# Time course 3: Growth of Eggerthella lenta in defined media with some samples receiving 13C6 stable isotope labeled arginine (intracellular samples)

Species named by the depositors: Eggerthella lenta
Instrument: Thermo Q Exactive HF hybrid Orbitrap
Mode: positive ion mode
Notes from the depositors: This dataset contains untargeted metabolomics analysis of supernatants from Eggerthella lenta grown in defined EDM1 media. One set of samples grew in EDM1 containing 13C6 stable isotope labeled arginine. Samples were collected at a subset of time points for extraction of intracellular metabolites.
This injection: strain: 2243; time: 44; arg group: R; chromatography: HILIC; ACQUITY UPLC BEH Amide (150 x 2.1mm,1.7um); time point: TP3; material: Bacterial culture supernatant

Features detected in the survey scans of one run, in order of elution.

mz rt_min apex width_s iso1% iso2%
158.081 1.87 5.1e4 7 - -
80.050 1.87 4.6e4 7 - -
388.255 1.88 4.8e5 5 21 -
329.317 1.88 2.3e5 32 - -
258.279 1.88 1.9e5 3 - -
214.144 1.88 1.8e5 3 - -
141.927 1.88 8.7e4 17 - -
99.948 1.88 6.3e4 5 - -
210.185 1.88 5.2e4 4 - -
343.212 1.88 5.1e4 5 - -
141.103 1.88 4.8e4 20 - -
122.477 1.89 8.4e4 3 - -
121.718 1.89 8.3e4 3 - -
232.114 1.89 5.3e4 10 - -
258.886 1.89 5.3e4 4 - -
107.073 1.90 1.6e5 4 - -
121.089 1.90 1.0e5 5 - -
99.014 1.91 7.1e4 6 - -
127.968 1.92 6.8e4 12 - -
432.281 1.94 3.9e5 6 18 -
341.098 1.94 1.4e5 12 - -
180.102 1.94 1.3e5 5 - -
198.196 1.94 8.1e4 5 - -
183.030 1.94 6.2e4 6 - -
159.026 1.94 5.5e4 6 - -
61.537 1.94 4.9e4 7 - -
61.538 1.94 4.7e4 4 - -
472.276 1.94 4.7e4 10 - -
219.048 1.94 4.4e4 6 - -
441.023 1.95 5.5e4 5 - -
230.248 1.96 5.0e5 3 15 -
214.035 1.96 2.2e5 5 - -
125.090 1.96 5.0e4 8 - -
214.149 1.97 2.6e5 5 - -
89.107 1.97 4.3e4 7 - -
213.208 1.98 9.9e4 4 - -
140.967 1.98 7.1e4 13 - -
252.045 1.98 6.5e4 17 - -
110.522 1.99 7.5e4 10 - -
407.824 1.99 5.4e4 8 - -
